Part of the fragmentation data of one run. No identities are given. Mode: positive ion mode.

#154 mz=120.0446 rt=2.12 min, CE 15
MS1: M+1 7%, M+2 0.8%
{"peak_list": {"103.055": 999, "104.053": 360, "118.063": 360, "120.047": 840}}

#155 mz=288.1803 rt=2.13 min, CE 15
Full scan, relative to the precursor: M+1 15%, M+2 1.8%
{"peak_list": {"130.088": 508, "134.062": 686, "144.044": 568, "144.100": 999, "152.060": 590, "154.065": 504, "156.080": 719, "158.025": 537, "171.092": 708, "190.088": 483, "196.089": 558, "196.107": 772, "199.087": 600, "206.092": 579, "231.083": 497, "231.094": 483, "241.925": 483, "272.104": 568}}

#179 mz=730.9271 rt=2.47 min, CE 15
{"peak_list": {"283.110": 452, "293.132": 433, "293.173": 395, "299.082": 313, "323.220": 395, "390.996": 452, "395.996": 350, "396.088": 325, "419.191": 344, "480.165": 331, "663.230": 579, "664.559": 299, "686.912": 548, "692.911": 567, "697.582": 344, "702.908": 299, "725.927": 459, "730.930": 999}}

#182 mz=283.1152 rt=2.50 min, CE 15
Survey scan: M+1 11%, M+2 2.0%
{"peak_list": {"101.867": 77, "119.048": 92, "120.081": 73, "123.044": 142, "123.081": 76, "128.139": 96, "134.059": 85, "142.020": 71, "174.025": 69, "180.104": 98, "181.066": 71, "184.904": 73, "191.037": 82, "194.119": 100, "201.775": 76, "204.979": 71, "266.099": 119, "283.115": 999}}

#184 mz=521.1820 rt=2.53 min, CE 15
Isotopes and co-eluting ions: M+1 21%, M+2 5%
{"peak_list": {"159.119": 36, "170.041": 30, "249.194": 39, "300.118": 56, "329.214": 48, "345.151": 999, "346.154": 293, "347.154": 31, "355.056": 39, "359.127": 32, "418.209": 34, "521.179": 217}}

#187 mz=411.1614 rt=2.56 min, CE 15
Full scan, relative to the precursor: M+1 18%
{"peak_list": {"154.149": 31, "235.130": 999, "236.133": 122, "237.111": 46, "411.159": 66}}

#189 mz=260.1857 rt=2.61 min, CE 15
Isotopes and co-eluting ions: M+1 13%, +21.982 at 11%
{"peak_list": {"109.075": 473, "115.053": 880, "129.066": 461, "130.066": 657, "131.063": 710, "132.080": 526, "141.074": 631, "143.087": 631, "144.106": 500, "149.071": 539, "153.056": 513, "159.117": 605, "178.157": 999, "182.109": 537, "201.111": 658, "206.157": 457, "219.068": 579, "237.021": 447}}

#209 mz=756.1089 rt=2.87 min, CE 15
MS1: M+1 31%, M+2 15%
{"peak_list": {"135.053": 235, "204.032": 257, "232.988": 759, "311.083": 224, "327.165": 229, "337.106": 240, "370.081": 999, "392.065": 393, "411.073": 317, "530.017": 251, "540.565": 377, "546.109": 513, "548.203": 295, "567.659": 224, "568.091": 426, "593.690": 289, "605.215": 257, "673.314": 349}}

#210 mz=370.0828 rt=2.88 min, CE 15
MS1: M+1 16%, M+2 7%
{"peak_list": {"131.090": 308, "135.055": 332, "136.076": 999, "147.984": 434, "151.099": 304, "159.048": 332, "163.005": 961, "166.082": 448, "167.109": 318, "192.036": 325, "193.104": 332, "226.969": 535, "229.967": 311, "242.086": 340, "245.077": 289, "257.191": 354, "263.295": 354, "337.100": 311}}

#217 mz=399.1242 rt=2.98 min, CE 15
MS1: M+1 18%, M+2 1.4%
{"peak_list": {"122.926": 37, "133.101": 45, "149.129": 49, "184.035": 50, "186.907": 59, "207.068": 58, "223.061": 52, "223.068": 63, "223.092": 420, "223.097": 330, "223.129": 43, "227.126": 999, "227.158": 73, "246.033": 39, "299.098": 37, "338.072": 46, "392.373": 38, "399.122": 58}}

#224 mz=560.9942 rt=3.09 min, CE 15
{"peak_list": {"181.085": 576, "183.120": 427, "218.042": 517, "222.077": 999, "233.930": 494, "244.126": 415, "250.015": 438, "268.122": 483, "276.090": 460, "290.139": 438, "293.136": 471, "310.985": 449, "359.003": 438, "377.096": 629, "382.253": 438, "434.980": 438, "459.261": 831, "525.267": 483}}

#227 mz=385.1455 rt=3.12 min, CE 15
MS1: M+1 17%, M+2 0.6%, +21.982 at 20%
{"peak_list": {"107.049": 80, "111.019": 64, "133.021": 52, "166.211": 43, "176.154": 40, "186.925": 36, "209.114": 999, "211.120": 62, "271.289": 38, "282.084": 48, "299.934": 41, "309.146": 38, "318.080": 84, "330.102": 40, "335.898": 40, "352.143": 48, "378.683": 50, "385.147": 41}}

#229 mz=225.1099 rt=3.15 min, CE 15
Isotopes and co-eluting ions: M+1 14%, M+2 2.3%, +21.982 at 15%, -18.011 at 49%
{"peak_list": {"103.010": 520, "105.069": 999, "124.020": 671, "128.063": 513, "137.121": 410, "139.098": 862, "141.957": 684, "147.013": 643, "148.923": 397, "149.069": 890, "153.074": 465, "155.066": 520, "156.077": 506, "158.010": 616, "159.047": 409, "168.050": 575, "177.090": 575, "187.047": 452}}

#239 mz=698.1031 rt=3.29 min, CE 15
{"peak_list": {"159.089": 308, "180.005": 308, "308.096": 352, "337.107": 333, "372.197": 333, "435.998": 314, "519.264": 314, "575.044": 314, "629.664": 377, "656.282": 402, "657.780": 415, "664.101": 308, "678.099": 446, "679.355": 484, "680.911": 553, "685.318": 321, "692.750": 321, "698.110": 999}}

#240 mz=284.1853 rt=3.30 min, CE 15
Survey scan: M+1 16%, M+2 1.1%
{"peak_list": {"131.087": 200, "142.020": 328, "143.061": 200, "155.862": 183, "171.134": 228, "173.870": 183, "184.075": 999, "189.019": 183, "192.099": 194, "194.140": 189, "198.022": 216, "204.067": 239, "209.873": 355, "213.080": 300, "215.128": 694, "227.120": 328, "241.156": 261, "255.153": 205}}

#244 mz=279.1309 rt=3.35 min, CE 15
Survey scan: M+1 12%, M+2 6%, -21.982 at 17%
{"peak_list": {"105.997": 301, "106.067": 280, "109.066": 246, "119.017": 294, "122.058": 308, "130.078": 314, "147.996": 396, "153.028": 239, "156.890": 369, "159.085": 267, "165.089": 424, "175.046": 424, "177.059": 369, "195.003": 273, "201.047": 999, "203.091": 273, "219.033": 519, "239.170": 273}}

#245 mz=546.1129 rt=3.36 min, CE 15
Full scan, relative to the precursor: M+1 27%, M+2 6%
{"peak_list": {"166.088": 33, "190.990": 31, "215.144": 127, "233.154": 999, "234.157": 174, "236.034": 196, "237.038": 39, "251.166": 42, "261.089": 58, "276.054": 36, "279.133": 51, "284.105": 54, "301.064": 32, "309.143": 33, "314.171": 31, "370.083": 80, "371.089": 95, "546.114": 47}}

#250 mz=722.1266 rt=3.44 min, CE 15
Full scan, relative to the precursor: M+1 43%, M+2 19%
{"peak_list": {"197.956": 71, "239.104": 77, "254.092": 801, "255.092": 95, "268.111": 144, "293.149": 152, "337.106": 999, "338.102": 96, "338.109": 109, "430.116": 68, "430.132": 167, "501.160": 67, "546.087": 95, "546.952": 89, "656.314": 75, "699.372": 73, "714.779": 76, "722.126": 660}}

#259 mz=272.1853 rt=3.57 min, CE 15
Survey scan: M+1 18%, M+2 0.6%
{"peak_list": {"107.087": 626, "112.989": 613, "113.097": 519, "118.042": 559, "143.019": 546, "145.068": 759, "161.980": 559, "163.140": 519, "168.929": 519, "173.976": 440, "174.017": 546, "174.129": 546, "189.070": 879, "192.175": 533, "199.044": 440, "215.129": 999, "220.168": 947, "238.179": 453}}

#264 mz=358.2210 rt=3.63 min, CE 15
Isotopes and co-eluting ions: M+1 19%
{"peak_list": {"148.075": 264, "159.996": 279, "171.995": 473, "174.970": 248, "180.091": 248, "183.096": 407, "183.101": 999, "220.023": 442, "222.089": 411, "238.127": 388, "273.034": 279, "275.134": 365, "276.158": 287, "286.791": 287, "300.861": 388, "315.152": 295, "326.230": 318, "358.218": 341}}

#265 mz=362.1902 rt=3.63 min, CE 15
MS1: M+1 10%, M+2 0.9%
{"peak_list": {"108.080": 339, "115.054": 140, "121.100": 152, "126.985": 92, "131.986": 106, "138.093": 188, "165.967": 99, "168.102": 94, "180.102": 999, "207.104": 90, "215.126": 83, "231.913": 83, "245.074": 163, "247.091": 87, "275.142": 80, "286.221": 96, "303.792": 80, "362.188": 85}}

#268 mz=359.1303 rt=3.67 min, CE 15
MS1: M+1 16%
{"peak_list": {"107.047": 816, "113.991": 558, "151.004": 725, "156.082": 999, "166.085": 560, "181.096": 954, "183.097": 681, "185.069": 560, "209.127": 651, "209.849": 575, "213.109": 530, "268.073": 560, "275.004": 711, "275.117": 939, "285.041": 696, "297.099": 666, "300.069": 863, "305.148": 818}}

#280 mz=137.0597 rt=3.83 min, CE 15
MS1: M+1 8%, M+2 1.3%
{"peak_list": {"108.083": 999}}

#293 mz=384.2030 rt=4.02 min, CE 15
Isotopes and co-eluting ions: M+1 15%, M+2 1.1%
{"peak_list": {"105.068": 570, "126.021": 776, "130.067": 840, "137.074": 792, "151.025": 570, "152.068": 824, "158.060": 539, "165.122": 539, "169.052": 539, "180.100": 999, "180.109": 649, "184.076": 761, "195.074": 586, "209.064": 618, "279.212": 539, "282.811": 539, "301.849": 586, "384.203": 809}}

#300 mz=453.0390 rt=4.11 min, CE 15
{"peak_list": {"135.056": 422, "136.056": 197, "136.075": 575, "205.068": 279, "236.034": 999, "237.032": 245, "238.026": 197, "238.036": 775, "279.157": 276, "281.170": 391, "336.098": 213, "337.102": 210, "338.109": 198, "339.110": 341, "370.083": 609, "371.086": 502, "372.081": 832, "372.090": 204}}

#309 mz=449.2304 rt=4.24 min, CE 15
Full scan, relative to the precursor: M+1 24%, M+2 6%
{"peak_list": {"106.065": 136, "107.085": 123, "133.065": 133, "135.058": 336, "225.036": 154, "236.034": 999, "249.045": 141, "275.162": 151, "277.180": 162, "286.071": 121, "303.091": 128, "336.098": 121, "336.204": 167, "337.101": 168, "370.084": 416, "407.100": 182, "423.748": 115, "449.226": 172}}

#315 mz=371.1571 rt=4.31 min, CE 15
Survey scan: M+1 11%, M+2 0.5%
{"peak_list": {"107.073": 60, "107.086": 68, "108.083": 64, "135.056": 85, "136.074": 56, "142.026": 65, "143.084": 93, "155.002": 54, "162.998": 56, "175.113": 50, "193.120": 842, "194.124": 999, "195.134": 163, "199.019": 68, "201.998": 58, "218.032": 138, "236.039": 149, "371.157": 732}}

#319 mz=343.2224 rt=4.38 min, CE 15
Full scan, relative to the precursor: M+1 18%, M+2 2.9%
{"peak_list": {"110.975": 126, "114.974": 126, "123.054": 123, "152.032": 112, "164.112": 112, "177.022": 109, "179.000": 109, "182.115": 175, "183.122": 109, "185.129": 140, "187.016": 133, "191.079": 112, "193.012": 140, "222.146": 112, "230.006": 109, "284.145": 144, "343.219": 999, "343.226": 420}}

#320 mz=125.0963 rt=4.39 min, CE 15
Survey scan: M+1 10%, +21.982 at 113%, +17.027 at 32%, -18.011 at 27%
{"peak_list": {"110.786": 999}}

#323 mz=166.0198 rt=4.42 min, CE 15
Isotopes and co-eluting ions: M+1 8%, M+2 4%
{"peak_list": {"105.045": 97, "105.069": 69, "106.029": 35, "107.032": 39, "108.045": 64, "110.007": 60, "121.040": 107, "122.043": 60, "122.050": 61, "133.040": 63, "134.048": 467, "137.017": 999, "138.022": 109, "140.023": 44, "145.994": 42, "148.008": 53, "151.946": 41, "166.019": 914}}

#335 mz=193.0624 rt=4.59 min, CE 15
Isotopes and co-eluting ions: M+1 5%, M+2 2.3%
{"peak_list": {"105.069": 370, "106.065": 309, "109.102": 551, "121.011": 370, "131.950": 462, "136.931": 777, "141.102": 999, "154.077": 426, "176.061": 333, "181.061": 296, "189.028": 444}}

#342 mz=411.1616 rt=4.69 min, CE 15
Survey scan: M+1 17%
{"peak_list": {"106.065": 170, "122.097": 89, "138.037": 56, "140.052": 49, "148.074": 88, "152.053": 495, "165.101": 45, "166.087": 999, "167.087": 45, "167.092": 41, "168.101": 81, "180.049": 596, "182.065": 169, "198.055": 45, "198.060": 97, "235.130": 78, "269.095": 96, "287.106": 168}}

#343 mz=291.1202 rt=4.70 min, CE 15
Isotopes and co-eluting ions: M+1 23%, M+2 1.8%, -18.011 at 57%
{"peak_list": {"131.085": 567, "141.070": 597, "142.071": 641, "143.089": 432, "146.060": 626, "149.005": 731, "154.068": 611, "161.073": 388, "169.102": 999, "172.042": 626, "173.096": 671, "191.110": 418, "206.000": 462, "210.029": 775, "219.049": 507, "223.072": 581, "277.852": 462, "291.118": 418}}

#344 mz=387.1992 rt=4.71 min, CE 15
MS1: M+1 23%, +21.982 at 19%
{"peak_list": {"109.983": 563, "124.079": 597, "152.050": 423, "167.917": 478, "198.947": 576, "211.990": 640, "217.967": 467, "223.826": 510, "245.966": 652, "266.143": 510, "270.135": 684, "270.196": 467, "271.145": 434, "299.124": 489, "304.800": 999, "327.167": 500, "328.172": 445, "332.052": 402}}

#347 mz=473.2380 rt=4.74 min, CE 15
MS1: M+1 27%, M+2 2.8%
{"peak_list": {"108.082": 41, "120.082": 103, "121.086": 44, "123.056": 999, "124.059": 64, "124.076": 117, "138.091": 78, "166.087": 118, "167.090": 45, "169.062": 419, "170.063": 45, "180.102": 907, "181.105": 118, "232.131": 31, "245.164": 223, "305.186": 374, "306.184": 77, "411.242": 64}}

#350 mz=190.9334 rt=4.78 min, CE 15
{"peak_list": {"105.070": 999, "107.048": 631, "107.087": 732, "118.921": 552, "127.056": 394, "128.063": 946, "132.905": 649, "133.099": 500, "135.040": 526, "135.046": 552, "173.110": 683, "174.092": 526}}

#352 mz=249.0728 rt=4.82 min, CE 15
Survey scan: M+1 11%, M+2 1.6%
{"peak_list": {"119.085": 75, "129.070": 63, "132.904": 315, "132.907": 116, "133.903": 50, "133.914": 72, "146.156": 63, "149.907": 999, "150.907": 58, "150.913": 95, "151.920": 68, "161.057": 66, "161.062": 144, "167.918": 305, "168.917": 129, "190.933": 206, "233.917": 58, "249.073": 91}}

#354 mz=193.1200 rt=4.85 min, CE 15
{"peak_list": {"107.050": 999, "119.051": 223, "127.007": 132, "132.996": 314, "135.039": 243, "135.045": 112, "136.929": 198, "137.082": 231, "139.070": 272, "146.061": 172, "147.009": 223, "152.062": 165, "180.093": 124, "187.010": 132}}

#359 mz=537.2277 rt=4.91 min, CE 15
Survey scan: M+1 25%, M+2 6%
{"peak_list": {"124.007": 61, "129.056": 113, "266.999": 55, "291.078": 56, "343.183": 120, "344.191": 71, "345.204": 44, "356.743": 70, "361.197": 999, "362.199": 210, "363.201": 50, "364.095": 68, "406.044": 48, "456.030": 66, "475.087": 63, "493.012": 63, "513.983": 56, "537.232": 58}}

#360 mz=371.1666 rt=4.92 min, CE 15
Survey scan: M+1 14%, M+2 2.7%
{"peak_list": {"137.059": 505, "149.131": 484, "165.071": 463, "168.012": 484, "181.102": 410, "195.015": 400, "195.066": 431, "195.137": 942, "195.886": 431, "197.025": 421, "230.978": 999, "232.157": 410, "232.955": 431, "247.108": 558, "268.157": 599, "289.830": 410, "340.967": 473, "371.171": 442}}

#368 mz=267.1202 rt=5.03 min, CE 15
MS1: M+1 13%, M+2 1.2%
{"peak_list": {"127.053": 483, "128.061": 345, "131.084": 391, "132.905": 460, "149.906": 402, "151.074": 494, "156.890": 839, "165.104": 402, "167.071": 425, "170.044": 356, "204.985": 448, "205.922": 368, "211.008": 379, "220.059": 414, "225.875": 460, "239.181": 437, "254.880": 356, "267.117": 999}}

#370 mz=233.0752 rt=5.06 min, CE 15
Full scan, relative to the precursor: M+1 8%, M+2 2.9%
{"peak_list": {"110.978": 107, "131.087": 112, "132.903": 999, "132.907": 270, "133.910": 329, "134.890": 186, "139.008": 125, "141.072": 99, "143.001": 199, "148.997": 99, "150.914": 314, "159.117": 130, "161.007": 125, "164.984": 169, "168.926": 294, "177.930": 112, "191.879": 138, "219.066": 104}}

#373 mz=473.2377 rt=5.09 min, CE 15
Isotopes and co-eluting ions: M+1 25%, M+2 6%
{"peak_list": {"108.082": 41, "120.081": 102, "123.056": 881, "124.052": 43, "124.060": 91, "124.076": 74, "138.092": 98, "166.086": 204, "167.088": 40, "168.101": 44, "169.061": 471, "170.063": 47, "180.102": 999, "181.103": 103, "181.108": 37, "245.165": 280, "305.186": 400, "411.239": 92}}

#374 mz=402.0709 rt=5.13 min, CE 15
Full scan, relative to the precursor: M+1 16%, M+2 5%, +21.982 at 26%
{"peak_list": {"106.065": 649, "108.077": 450, "109.105": 575, "136.074": 539, "176.018": 437, "182.050": 425, "204.063": 999, "220.055": 999, "225.147": 637, "226.964": 674, "239.114": 450, "268.976": 537, "276.125": 575, "294.807": 450, "311.360": 887, "324.992": 450, "342.779": 512, "361.128": 475}}

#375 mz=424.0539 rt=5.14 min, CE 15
{"peak_list": {"103.055": 621, "110.973": 532, "118.891": 518, "123.055": 636, "159.064": 621, "168.049": 532, "192.139": 547, "224.085": 488, "224.989": 591, "227.068": 532, "234.060": 680, "247.097": 695, "249.151": 538, "251.128": 999, "260.148": 547, "299.931": 547, "307.133": 518, "396.139": 650}}

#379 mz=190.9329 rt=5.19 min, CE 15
{"peak_list": {"110.998": 806, "113.015": 280, "114.959": 452, "120.092": 298, "128.142": 366, "129.069": 719, "135.041": 315, "136.046": 648, "147.045": 523, "147.119": 504, "151.052": 333, "153.028": 350, "157.974": 333, "158.114": 999, "162.058": 614, "164.039": 368, "183.114": 315, "187.088": 579}}

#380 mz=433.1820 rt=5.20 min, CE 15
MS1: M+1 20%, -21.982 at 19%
{"peak_list": {"123.042": 453, "126.947": 656, "168.100": 500, "174.014": 515, "198.097": 999, "202.038": 515, "216.144": 546, "225.990": 734, "231.067": 515, "233.075": 437, "249.837": 765, "260.137": 515, "265.829": 468, "271.112": 609, "275.088": 468, "330.766": 468, "343.713": 453, "353.104": 490}}

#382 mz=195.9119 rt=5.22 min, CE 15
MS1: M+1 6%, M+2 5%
{"peak_list": {"100.861": 456, "105.915": 543, "107.048": 520, "113.963": 521, "117.047": 478, "122.950": 413, "125.068": 695, "132.916": 608, "137.875": 565, "139.891": 739, "148.934": 912, "155.916": 695, "156.092": 999, "158.860": 456, "171.120": 934, "176.990": 586, "185.186": 999, "192.099": 433}}

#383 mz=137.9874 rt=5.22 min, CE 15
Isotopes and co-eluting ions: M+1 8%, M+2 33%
{"peak_list": {"114.977": 841, "116.974": 841, "129.491": 999}}

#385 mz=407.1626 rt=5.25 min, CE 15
{"peak_list": {"147.998": 415, "165.994": 454, "171.089": 675, "181.102": 390, "189.121": 441, "213.090": 493, "215.178": 673, "231.096": 428, "231.137": 688, "233.116": 999, "234.114": 363, "235.125": 376, "250.859": 441, "262.968": 390, "276.949": 390, "301.794": 493, "324.809": 428, "326.801": 960}}

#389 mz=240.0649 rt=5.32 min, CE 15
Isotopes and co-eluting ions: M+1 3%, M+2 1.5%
{"peak_list": {"108.058": 349, "108.961": 223, "120.076": 213, "129.068": 203, "132.904": 398, "134.074": 252, "135.080": 175, "151.076": 999, "152.062": 388, "152.080": 320, "153.022": 301, "161.030": 242, "165.090": 485, "166.082": 349, "171.094": 407, "183.092": 204, "189.055": 184, "200.105": 340}}

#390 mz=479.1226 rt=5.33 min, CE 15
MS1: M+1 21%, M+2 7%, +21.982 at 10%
{"peak_list": {"153.023": 320, "165.022": 63, "191.038": 34, "286.085": 37, "303.089": 999, "304.091": 88, "304.098": 61, "321.099": 64, "479.122": 247}}

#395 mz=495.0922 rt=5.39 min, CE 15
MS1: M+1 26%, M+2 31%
{"peak_list": {"206.003": 162, "207.008": 88, "219.007": 68, "223.006": 68, "246.035": 139, "273.055": 106, "274.064": 102, "275.056": 112, "275.068": 81, "277.076": 162, "278.075": 81, "279.070": 97, "318.055": 448, "319.061": 843, "321.064": 110, "321.110": 999, "322.113": 187, "495.092": 95}}

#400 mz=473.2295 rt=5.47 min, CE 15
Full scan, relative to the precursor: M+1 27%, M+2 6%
{"peak_list": {"148.075": 180, "170.215": 156, "180.100": 470, "181.106": 209, "205.080": 166, "223.102": 145, "224.047": 142, "255.138": 177, "263.162": 159, "297.167": 999, "298.171": 262, "300.217": 389, "327.824": 191, "337.153": 135, "392.062": 538, "393.060": 173, "394.059": 135, "455.188": 159}}

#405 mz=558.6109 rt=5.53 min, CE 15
{"peak_list": {"120.083": 669, "138.092": 402, "148.006": 421, "164.934": 453, "166.060": 443, "180.103": 999, "191.119": 506, "222.078": 422, "243.029": 536, "245.102": 536, "255.091": 494, "268.107": 587, "344.170": 402, "374.160": 783, "382.022": 402, "383.180": 402, "402.810": 484, "449.802": 628}}

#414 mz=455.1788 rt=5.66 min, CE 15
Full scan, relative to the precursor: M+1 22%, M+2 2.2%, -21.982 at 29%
{"peak_list": {"147.119": 491, "151.075": 928, "155.087": 444, "166.035": 420, "167.067": 386, "167.072": 745, "190.046": 474, "208.099": 333, "230.162": 531, "255.086": 357, "277.180": 523, "278.167": 562, "279.158": 504, "281.133": 516, "281.170": 999, "321.093": 325, "328.156": 373, "426.213": 444}}

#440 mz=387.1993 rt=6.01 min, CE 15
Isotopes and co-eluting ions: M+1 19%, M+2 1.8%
{"peak_list": {"105.069": 518, "117.070": 571, "134.992": 539, "148.054": 635, "149.107": 476, "176.106": 677, "180.102": 497, "185.130": 969, "187.149": 497, "193.125": 780, "196.125": 857, "202.085": 999, "203.089": 899, "218.117": 508, "219.079": 592, "231.137": 542, "243.178": 624, "266.135": 497}}

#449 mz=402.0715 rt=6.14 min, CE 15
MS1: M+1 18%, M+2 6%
{"peak_list": {"109.068": 329, "117.070": 404, "123.042": 457, "128.064": 472, "135.054": 405, "135.079": 352, "136.075": 532, "145.066": 999, "169.098": 322, "171.116": 322, "177.130": 330, "189.053": 360, "193.103": 357, "219.065": 457, "282.113": 442, "291.085": 337, "322.194": 435, "338.108": 397}}

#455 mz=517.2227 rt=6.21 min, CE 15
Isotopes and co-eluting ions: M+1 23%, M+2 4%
{"peak_list": {"145.099": 410, "166.086": 371, "169.050": 365, "180.102": 999, "212.139": 468, "281.160": 352, "297.137": 773, "307.225": 333, "322.018": 416, "341.190": 508, "345.172": 440, "357.180": 333, "370.110": 436, "375.190": 564, "404.818": 365, "491.933": 435, "500.274": 934, "517.216": 912}}

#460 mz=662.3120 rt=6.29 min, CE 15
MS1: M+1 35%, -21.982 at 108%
{"peak_list": {"283.241": 149, "317.088": 114, "355.155": 142, "362.005": 106, "373.164": 154, "373.171": 449, "379.267": 123, "392.126": 112, "461.178": 110, "478.947": 259, "486.282": 999, "487.285": 341, "488.295": 145, "489.178": 161, "489.314": 171, "631.600": 149, "634.746": 106, "662.316": 326}}

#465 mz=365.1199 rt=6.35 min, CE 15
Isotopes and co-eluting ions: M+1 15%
{"peak_list": {"105.072": 118, "112.075": 89, "115.054": 272, "126.971": 76, "129.070": 98, "131.051": 110, "137.059": 202, "147.081": 93, "150.089": 77, "160.055": 78, "171.043": 85, "180.101": 78, "187.154": 96, "191.104": 101, "199.022": 382, "203.072": 999, "288.159": 563, "324.110": 75}}

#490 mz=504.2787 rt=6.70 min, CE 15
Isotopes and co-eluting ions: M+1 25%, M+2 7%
{"peak_list": {"141.070": 55, "269.175": 36, "320.131": 45, "327.153": 49, "329.172": 999, "329.208": 171, "330.174": 210, "330.268": 36, "331.180": 50, "504.279": 517}}

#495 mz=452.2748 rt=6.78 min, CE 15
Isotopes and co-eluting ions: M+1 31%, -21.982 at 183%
{"peak_list": {"105.070": 32, "202.083": 30, "255.038": 31, "262.075": 124, "275.161": 999, "276.165": 303, "277.176": 284, "279.160": 53, "279.190": 32, "315.164": 157, "414.275": 31}}

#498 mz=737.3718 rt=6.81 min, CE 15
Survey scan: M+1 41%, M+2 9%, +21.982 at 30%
{"peak_list": {"180.102": 999, "181.105": 98, "305.185": 37}}

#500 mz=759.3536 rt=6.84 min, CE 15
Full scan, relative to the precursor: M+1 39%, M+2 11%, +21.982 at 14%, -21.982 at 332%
{"peak_list": {"180.100": 461, "181.106": 282, "237.153": 250, "315.170": 490, "342.160": 274, "343.164": 278, "355.260": 499, "364.188": 231, "455.170": 408, "455.180": 999, "456.180": 593, "456.239": 320, "457.043": 245, "463.152": 212, "538.280": 282, "591.335": 212, "646.616": 235, "720.180": 231}}

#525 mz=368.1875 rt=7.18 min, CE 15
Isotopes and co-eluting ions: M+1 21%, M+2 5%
{"peak_list": {"105.071": 497, "122.108": 548, "130.073": 516, "131.085": 548, "131.981": 628, "133.101": 919, "142.075": 999, "148.046": 548, "153.068": 660, "156.079": 838, "157.977": 628, "170.185": 564, "185.133": 596, "186.053": 725, "212.026": 467, "238.171": 612, "308.728": 806, "313.176": 596}}

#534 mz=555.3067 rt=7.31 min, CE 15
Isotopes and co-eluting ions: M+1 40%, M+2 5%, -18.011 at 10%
{"peak_list": {"130.086": 290, "236.009": 167, "261.106": 185, "295.059": 158, "297.077": 267, "317.246": 172, "359.220": 172, "371.976": 217, "379.282": 999, "380.281": 226, "381.284": 265, "381.299": 331, "383.261": 204, "416.821": 217, "465.127": 217, "496.258": 181, "531.245": 231, "555.314": 389}}

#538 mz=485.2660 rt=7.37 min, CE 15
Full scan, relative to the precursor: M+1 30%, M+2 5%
{"peak_list": {"103.038": 633, "105.071": 563, "109.105": 788, "136.113": 563, "143.088": 774, "162.112": 619, "185.132": 633, "195.042": 526, "217.034": 520, "250.794": 422, "256.033": 436, "291.193": 506, "309.207": 610, "311.191": 676, "365.756": 732, "369.215": 999, "391.179": 436, "468.245": 774}}

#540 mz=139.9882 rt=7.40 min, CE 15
{"peak_list": {"115.053": 746, "116.060": 799, "128.065": 999}}

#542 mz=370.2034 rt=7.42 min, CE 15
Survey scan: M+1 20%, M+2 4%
{"peak_list": {"109.102": 633, "111.081": 563, "116.063": 647, "131.083": 549, "132.012": 999, "146.814": 689, "154.182": 830, "173.132": 929, "179.023": 732, "191.086": 563, "202.056": 689, "206.773": 549, "213.871": 633, "215.986": 619, "220.984": 549, "310.276": 689, "325.068": 605, "362.282": 774}}

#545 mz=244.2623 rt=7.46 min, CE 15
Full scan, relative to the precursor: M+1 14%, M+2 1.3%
{"peak_list": {"102.092": 475, "103.055": 375, "115.055": 599, "124.085": 404, "124.089": 370, "129.069": 400, "130.079": 599, "131.038": 874, "143.085": 624, "146.098": 999, "147.121": 849, "162.126": 425, "168.077": 520, "180.924": 400, "181.099": 500, "188.074": 494, "188.149": 450, "193.037": 425}}

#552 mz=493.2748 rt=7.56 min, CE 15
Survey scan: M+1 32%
{"peak_list": {"156.114": 63, "176.028": 63, "206.991": 63, "251.209": 60, "265.224": 77, "316.160": 64, "317.249": 100, "318.244": 55, "349.762": 57, "355.979": 57, "374.459": 60, "401.673": 64, "425.378": 70, "437.111": 80, "475.265": 999, "476.273": 327, "477.273": 56, "493.275": 968}}

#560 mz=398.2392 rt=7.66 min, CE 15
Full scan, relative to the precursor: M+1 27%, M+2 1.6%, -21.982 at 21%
{"peak_list": {"398.241": 999}}

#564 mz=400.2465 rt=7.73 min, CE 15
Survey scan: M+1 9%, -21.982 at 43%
{"peak_list": {"106.072": 145, "149.130": 101, "151.991": 90, "155.084": 83, "171.119": 130, "181.087": 98, "187.110": 177, "229.132": 101, "245.068": 112, "281.138": 112, "295.968": 101, "321.225": 112, "327.232": 98, "365.323": 116, "381.313": 134, "383.198": 101, "383.207": 87, "400.243": 999}}

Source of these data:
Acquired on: Waters SYNAPT G2-S
